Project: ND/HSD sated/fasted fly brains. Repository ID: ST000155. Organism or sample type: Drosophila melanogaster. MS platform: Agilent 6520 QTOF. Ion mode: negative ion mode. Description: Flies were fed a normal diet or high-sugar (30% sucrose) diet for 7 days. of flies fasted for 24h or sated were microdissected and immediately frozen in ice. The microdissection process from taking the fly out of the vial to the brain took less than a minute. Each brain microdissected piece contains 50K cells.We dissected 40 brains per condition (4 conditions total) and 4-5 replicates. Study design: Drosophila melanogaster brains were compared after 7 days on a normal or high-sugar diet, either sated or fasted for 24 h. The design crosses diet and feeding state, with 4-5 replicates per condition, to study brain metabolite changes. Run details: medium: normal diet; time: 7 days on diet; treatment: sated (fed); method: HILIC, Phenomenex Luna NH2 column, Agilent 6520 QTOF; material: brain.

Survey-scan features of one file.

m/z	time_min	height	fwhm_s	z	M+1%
186.977	25.89	1.2e3	32	-	-
272.880	25.89	1.0e3	16	-	-
317.892	25.89	6.9e2	21	-	-
166.023	25.92	2.0e3	118	-	-
413.874	25.92	1.5e3	36	-	-
520.847	25.92	1.4e3	158	-	-
260.917	25.92	1.4e3	11	-	-
252.922	25.92	1.2e3	9	-	-
196.903	25.92	1.1e3	11	-	-
339.898	25.92	1.0e3	19	-	-
260.920	25.94	1.3e3	87	-	-
212.914	25.94	1.0e3	48	-	-
275.882	25.94	1.0e3	22	-	-
431.831	25.94	9.0e2	6	-	-
364.887	25.94	8.8e2	6	-	-
285.048	25.94	8.1e2	50	-	-
681.794	25.94	7.3e2	18	-	-
248.971	25.94	7.2e2	38	-	-
276.878	25.94	7.2e2	8	-	-
259.921	25.95	2.0e3	74	-	-
683.788	25.95	7.4e2	41	-	-
285.096	25.95	7.4e2	24	-	-
337.059	25.95	6.9e2	14	-	-
413.822	25.97	1.7e3	9	-	-
554.814	25.97	8.5e2	18	-	-
838.748	25.97	7.0e2	57	-	-
640.781	25.99	1.0e3	108	1	46
996.012	25.99	9.8e2	35	-	-
168.964	25.99	7.8e2	20	-	-
287.909	26.00	6.7e2	13	-	-
314.889	26.02	1.3e3	12	-	-
364.890	26.02	9.8e2	41	-	-
762.766	26.02	7.2e2	59	-	-
176.045	26.04	1.0e3	43	-	-
655.795	26.04	9.4e2	34	-	-
270.930	26.04	8.0e2	7	-	-
637.786	26.05	9.8e2	84	-	-
272.882	26.09	1.1e3	82	-	-
253.020	26.09	7.9e2	83	-	-
176.933	26.10	1.3e3	8	-	-
150.936	26.10	1.0e3	9	-	-
595.793	26.10	9.7e2	74	-	-
491.801	26.10	8.3e2	50	-	-
613.785	26.10	8.1e2	55	-	-
614.785	26.10	7.9e2	50	-	-
478.831	26.10	7.8e2	7	-	-
431.837	26.10	7.7e2	11	-	-
233.046	26.10	7.3e2	7	-	-
701.798	26.10	6.9e2	27	-	-
499.842	26.12	1.5e3	145	-	-
196.904	26.12	1.5e3	31	-	-
956.975	26.12	9.9e2	26	-	-
197.039	26.12	8.3e2	15	-	-
390.864	26.12	7.9e2	26	-	-
255.235	26.12	7.1e2	16	-	-
59.015	26.12	6.8e2	48	-	-
477.842	26.14	1.0e3	7	-	-
255.231	26.14	7.0e2	17	-	-
254.905	26.15	1.6e3	30	-	-
553.823	26.15	9.5e2	11	-	-
735.769	26.15	6.9e2	63	-	-
358.882	26.17	1.2e3	19	-	-
880.027	26.17	1.1e3	15	-	-
155.060	26.17	1.1e3	22	-	-
276.930	26.17	7.7e2	25	-	-
441.870	26.19	1.2e3	6	-	-
330.904	26.19	1.2e3	9	-	-
186.975	26.20	1.2e3	17	-	-
681.791	26.20	7.8e2	37	-	-
838.743	26.20	7.2e2	27	-	-
314.893	26.22	1.0e3	6	-	-
516.797	26.22	8.2e2	6	-	-
176.978	26.22	7.9e2	18	-	-
761.764	26.22	7.4e2	40	-	-
683.789	26.24	7.7e2	26	-	-
716.755	26.24	7.4e2	38	1	50
138.937	26.29	1.2e3	129	-	-
516.804	26.30	7.9e2	11	-	-
288.910	26.32	1.9e3	40	-	-
196.908	26.32	1.3e3	12	-	-
339.899	26.32	9.5e2	10	-	-
613.781	26.32	7.2e2	8	-	-
726.786	26.32	7.1e2	91	-	-
594.776	26.34	2.1e3	366	-	-
208.071	26.34	7.6e2	44	-	-
374.855	26.35	9.6e2	15	-	-
431.834	26.39	7.2e2	25	-	-
596.810	26.40	1.3e3	12	-	-
332.882	26.40	6.8e2	8	-	-
137.937	26.45	1.2e3	29	-	-
339.894	26.47	8.1e2	15	-	-
413.854	26.49	1.2e3	10	-	-
390.866	26.49	8.4e2	33	-	-
285.044	26.49	7.2e2	8	-	-
400.857	26.49	6.9e2	13	-	-
553.818	26.50	1.2e3	40	-	-
252.924	26.50	9.4e2	31	-	-
176.932	26.54	1.2e3	34	-	-
254.952	26.54	7.2e2	14	-	-
551.817	26.55	7.0e2	30	-	-
358.880	26.57	1.2e3	20	-	-
595.792	26.59	8.7e2	18	-	-
155.059	26.59	8.7e2	5	-	-
254.906	26.62	1.3e3	28	-	-
330.846	26.64	7.7e2	48	-	-
716.756	26.64	6.9e2	23	-	-
233.044	26.65	9.3e2	8	-	-
214.914	26.67	2.2e3	166	-	-
330.904	26.67	1.5e3	24	-	-
432.836	26.67	7.2e2	11	-	-
734.769	26.69	9.3e2	24	-	-
956.976	26.70	6.8e2	29	-	-
554.818	26.72	1.2e3	116	-	-
716.764	26.72	8.1e2	11	-	-
400.863	26.74	7.9e2	5	-	-
374.859	26.75	8.6e2	13	-	-
98.953	26.77	8.3e2	70	-	-
208.070	26.77	7.8e2	7	-	-
374.853	26.80	1.0e3	46	-	-
432.835	26.82	7.8e2	13	-	-
672.756	26.82	7.4e2	19	-	-
864.734	26.82	7.2e2	40	-	-
637.786	26.84	8.6e2	36	-	-
197.041	26.84	7.9e2	17	-	-
366.892	26.85	7.8e2	9	-	-
166.026	26.87	1.6e3	11	-	-
550.768	26.87	1.0e3	53	-	-
380.906	26.89	1.8e3	129	-	-
364.890	26.89	1.2e3	43	-	-
478.840	26.89	7.8e2	56	-	-
208.068	26.89	7.7e2	6	-	-
337.064	26.89	6.7e2	15	-	-
77.041	26.90	1.6e3	44	-	-
442.867	26.90	1.2e3	16	-	-
330.909	26.90	1.2e3	37	-	-
330.846	26.90	1.0e3	27	-	-
580.814	26.92	1.6e3	308	-	-
595.797	26.92	1.0e3	20	-	-
639.782	26.94	1.0e3	49	-	-
208.071	26.94	8.2e2	7	-	-
956.981	26.94	6.9e2	9	-	-
285.050	26.95	9.0e2	30	-	-
663.789	26.95	7.7e2	12	-	-
122.034	26.97	1.9e3	33	-	-
760.767	26.97	1.1e3	93	-	-
621.826	26.97	8.2e2	30	-	-
560.806	26.99	1.1e3	67	-	-
313.905	26.99	6.8e2	12	-	-
260.920	27.00	1.3e3	86	-	-
622.822	27.00	1.2e3	74	-	-
681.792	27.00	9.5e2	49	-	-
595.804	27.00	8.7e2	11	-	-
1000.932	27.00	8.2e2	8	-	-
638.783	27.02	2.1e3	319	-	-
441.872	27.02	1.6e3	97	-	-
501.839	27.02	1.6e3	67	-	-
657.792	27.02	1.4e3	103	-	-
155.062	27.02	1.1e3	28	-	-
276.929	27.02	9.8e2	23	-	-
312.983	27.02	8.8e2	38	-	-
640.781	27.02	8.6e2	100	1	51
431.838	27.02	8.5e2	9	-	-
174.059	27.02	8.1e2	7	-	-
581.814	27.02	7.0e2	77	-	-
655.794	27.04	9.6e2	62	-	-
596.813	27.05	1.5e3	55	-	-
553.818	27.05	1.3e3	97	-	-
212.915	27.05	9.6e2	9	-	-
623.819	27.05	7.0e2	46	-	-
252.921	27.05	6.6e2	27	-	-
430.834	27.07	2.3e3	226	-	-
416.872	27.07	1.5e3	88	-	-
442.870	27.07	1.5e3	89	-	-
285.047	27.07	9.9e2	37	-	-
537.807	27.07	9.4e2	65	-	-
956.968	27.07	7.1e2	13	-	-
683.789	27.07	6.8e2	32	-	-
137.937	27.09	1.4e3	39	-	-
595.792	27.09	1.1e3	15	-	-
502.836	27.09	9.9e2	116	-	-
658.790	27.09	9.6e2	166	-	-
207.001	27.09	7.6e2	19	-	-
699.799	27.09	7.2e2	28	-	-
343.994	27.09	6.9e2	37	-	-
317.891	27.09	6.9e2	80	-	-
838.739	27.09	6.8e2	17	-	-
413.874	27.10	1.9e3	18	-	-
380.905	27.10	1.7e3	19	-	-
354.856	27.10	1.4e3	97	-	-
226.012	27.10	1.2e3	6	-	-
176.931	27.10	1.1e3	47	-	-
759.771	27.10	8.8e2	41	-	-
253.020	27.10	8.5e2	22	-	-
225.512	27.12	2.0e3	14	-	-
458.831	27.12	2.0e3	358	1	32
339.898	27.12	1.2e3	63	-	-
337.065	27.12	8.2e2	8	-	-
122.034	27.14	1.8e3	16	-	-
353.858	27.14	1.5e3	135	-	-
379.909	27.14	1.0e3	53	-	-
734.767	27.14	8.9e2	52	-	-
672.750	27.14	7.2e2	31	-	-
186.975	27.15	1.3e3	75	-	-
551.820	27.15	8.6e2	23	-	-
311.905	27.17	1.9e3	19	-	-
499.843	27.17	1.5e3	81	-	-
198.953	27.17	8.9e2	28	-	-
544.850	27.17	7.2e2	12	-	-
838.749	27.17	6.9e2	18	-	-
196.906	27.19	1.5e3	15	-	-
254.907	27.20	1.1e3	9	-	-
330.912	27.20	1.1e3	35	-	-
630.794	27.20	9.1e2	99	-	-
168.963	27.20	7.6e2	18	-	-
380.908	27.22	1.6e3	8	-	-
276.879	27.22	1.2e3	23	-	-
287.912	27.22	1.1e3	118	-	-
1041.042	27.22	1.1e3	56	-	-
276.930	27.22	9.3e2	35	-	-
94.982	27.22	7.7e2	24	-	-
1030.007	27.22	7.3e2	14	-	-
413.824	27.24	1.5e3	18	-	-
399.864	27.24	1.5e3	136	-	-
596.810	27.24	1.3e3	7	-	-
150.939	27.24	9.6e2	93	-	-
226.012	27.24	7.1e2	4	-	-
490.801	27.25	1.7e3	289	-	-
372.865	27.25	1.6e3	75	-	-
520.848	27.25	1.6e3	135	-	-
196.909	27.25	1.3e3	7	-	-
431.834	27.25	9.2e2	64	-	-
700.798	27.25	8.8e2	45	-	-
295.890	27.25	8.5e2	16	-	-
209.934	27.25	7.6e2	32	-	-
381.901	27.25	7.3e2	14	-	-
275.881	27.27	9.7e2	32	-	-
212.913	27.27	9.6e2	11	-	-
330.980	27.27	8.0e2	6	-	-
313.903	27.27	7.2e2	16	-	-
455.835	27.29	1.7e3	265	-	-
416.268	27.29	1.1e3	36	-	-
152.931	27.29	7.7e2	27	-	-
311.902	27.30	2.1e3	13	-	-
155.061	27.30	1.1e3	65	-	-
177.039	27.30	7.2e2	32	-	-
270.881	27.32	2.2e3	16	-	-
505.321	27.32	1.6e3	10	1	41
285.101	27.32	9.8e2	21	-	-
683.792	27.32	7.7e2	11	-	-
915.058	27.32	6.9e2	8	-	-
314.902	27.34	1.0e3	38	-	-
924.399	27.35	1.5e3	14	3	98
116.961	27.39	1.4e3	8	-	-
925.067	27.39	9.2e2	12	-	-
617.422	27.39	7.3e2	8	-	-
923.730	27.40	1.5e3	11	3	112
669.445	27.40	7.6e2	10	-	-
281.249	27.42	1.7e3	16	-	-
695.459	27.42	1.7e3	7	-	-
235.183	27.42	1.5e3	11	-	-
478.833	27.42	8.2e2	7	-	-
933.072	27.42	7.2e2	9	1	90
851.417	27.44	1.5e3	10	1	38
272.879	27.44	7.6e2	16	-	-
853.432	27.45	1.6e3	12	1	59
671.462	27.45	9.3e2	11	1	46
933.737	27.45	8.6e2	7	-	-
827.418	27.45	8.4e2	9	1	76
697.478	27.47	1.9e3	11	1	43
933.410	27.47	1.1e3	12	-	-
931.404	27.47	7.5e2	10	-	-
516.795	27.47	7.3e2	18	-	-
311.905	27.49	1.4e3	54	-	-
786.524	27.49	7.7e2	26	-	-
260.916	27.50	9.8e2	7	-	-
227.199	27.50	7.3e2	8	-	-
775.451	27.50	7.2e2	11	-	-
829.438	27.50	7.0e2	7	-	-
272.884	27.52	8.3e2	10	-	-
374.859	27.52	7.2e2	21	-	-
399.862	27.54	1.1e3	7	-	-
855.447	27.54	9.1e2	12	-	-
699.490	27.54	7.4e2	13	-	-
413.863	27.55	1.5e3	10	-	-
475.298	27.55	9.0e2	11	-	-
212.914	27.55	7.9e2	15	-	-
356.995	27.55	7.5e2	46	-	-
330.982	27.55	7.3e2	18	-	-
699.498	27.57	1.1e3	8	-	-
631.254	27.57	1.0e3	10	-	-
213.012	27.59	1.7e3	14	-	-
283.265	27.59	1.4e3	33	-	-
293.177	27.59	8.1e2	32	-	-
235.181	27.60	1.3e3	15	-	-
196.905	27.60	1.3e3	13	-	-
270.932	27.60	7.8e2	8	-	-
734.772	27.60	7.6e2	8	1	54
380.906	27.62	1.4e3	86	-	-
225.514	27.62	1.1e3	7	-	-
637.785	27.62	8.1e2	37	-	-
366.888	27.64	8.4e2	66	-	-
742.540	27.64	7.4e2	38	1	52
215.012	27.65	9.1e2	15	-	-
291.088	27.65	9.1e2	34	-	-
138.940	27.65	8.8e2	11	-	-
416.269	27.65	7.2e2	15	-	-
319.886	27.67	7.3e2	28	-	-
364.889	27.69	1.4e3	83	-	-
596.810	27.69	1.2e3	24	-	-
728.559	27.69	7.7e2	57	1	51
380.971	27.69	6.9e2	7	-	-
233.044	27.70	7.4e2	13	-	-
551.819	27.70	7.4e2	20	-	-
208.073	27.74	1.2e3	9	-	-
372.868	27.74	9.2e2	10	-	-
691.973	27.74	7.0e2	39	-	-
257.926	27.75	1.9e3	59	-	-
399.863	27.75	1.3e3	124	-	-
137.937	27.75	1.1e3	23	-	-
173.077	27.75	1.1e3	42	-	-
291.083	27.75	8.9e2	10	-	-
254.905	27.75	7.9e2	7	-	-
516.801	27.75	7.2e2	29	-	-
593.777	27.75	7.1e2	6	-	-
272.882	27.77	7.5e2	16	-	-
285.101	27.79	9.1e2	12	-	-
198.954	27.80	7.6e2	17	-	-
630.793	27.80	7.5e2	25	-	-
533.812	27.82	1.9e3	333	-	-
413.872	27.82	1.5e3	22	-	-
194.904	27.82	8.2e2	8	-	-
413.825	27.84	1.5e3	23	-	-
432.832	27.84	8.3e2	75	-	-
672.759	27.84	7.4e2	34	1	52
171.139	27.85	9.5e2	94	-	-
983.991	27.85	8.0e2	10	-	-
235.181	27.87	1.1e3	106	-	-
330.915	27.89	1.2e3	25	-	-
212.918	27.90	9.6e2	15	-	-
225.514	27.90	8.7e2	12	-	-
339.898	27.90	8.7e2	36	-	-
270.882	27.94	1.8e3	30	-	-
293.176	27.95	7.0e2	8	-	-
372.866	27.97	8.9e2	40	-	-
416.872	27.99	1.3e3	45	-	-
291.086	27.99	8.8e2	21	-	-
613.784	27.99	6.9e2	31	-	-
254.908	28.00	8.0e2	11	-	-
708.775	28.00	7.6e2	69	1	45
595.787	28.02	1.4e3	26	-	-
176.928	28.02	7.0e2	14	-	-
194.939	28.04	1.7e3	43	-	-
257.922	28.04	1.5e3	9	-	-
596.808	28.04	1.0e3	9	-	-
283.267	28.05	8.7e2	10	-	-
314.901	28.07	1.1e3	39	-	-
478.836	28.07	8.7e2	24	-	-
417.071	28.07	7.9e2	8	-	-
265.149	28.09	1.4e3	15	-	-
186.978	28.09	8.3e2	6	-	-
1000.933	28.09	8.2e2	14	-	-
199.169	28.10	7.0e2	51	-	-
723.481	28.12	1.2e3	64	2	92
434.975	28.12	7.6e2	9	-	-
710.471	28.15	9.1e2	29	2	100
478.841	28.15	7.3e2	30	-	-
810.464	28.15	7.1e2	22	-	-
193.054	28.17	7.9e2	21	-	-
537.806	28.19	9.2e2	83	-	-
630.795	28.19	7.1e2	49	-	-
176.045	28.20	1.4e3	94	-	-
143.108	28.20	9.2e2	54	-	-
501.835	28.22	8.1e2	9	-	-
551.820	28.22	7.9e2	21	-	-
596.802	28.24	9.5e2	17	-	-
710.478	28.24	8.7e2	17	-	-
595.794	28.25	7.4e2	10	-	-
595.785	28.27	8.5e2	12	-	-
193.057	28.27	7.6e2	11	-	-
313.905	28.27	7.5e2	46	-	-
176.932	28.27	7.5e2	15	-	-
166.022	28.29	7.2e2	5	-	-
655.792	28.29	6.8e2	44	-	-
413.824	28.30	1.3e3	33	-	-
196.904	28.30	1.1e3	49	-	-
285.047	28.30	9.5e2	32	-	-
253.018	28.30	6.8e2	18	-	-
358.878	28.32	8.5e2	38	-	-
356.995	28.32	8.2e2	45	-	-
209.934	28.32	6.9e2	40	-	-
622.822	28.34	8.9e2	11	-	-
516.808	28.34	7.8e2	18	-	-
614.784	28.34	6.8e2	102	-	-
312.905	28.35	1.9e3	40	-	-
553.815	28.35	1.0e3	12	-	-
276.929	28.35	6.8e2	9	-	-
596.813	28.39	7.7e2	8	1	56
657.790	28.40	8.7e2	53	-	-
477.839	28.42	1.3e3	28	-	-
291.085	28.42	7.7e2	9	-	-
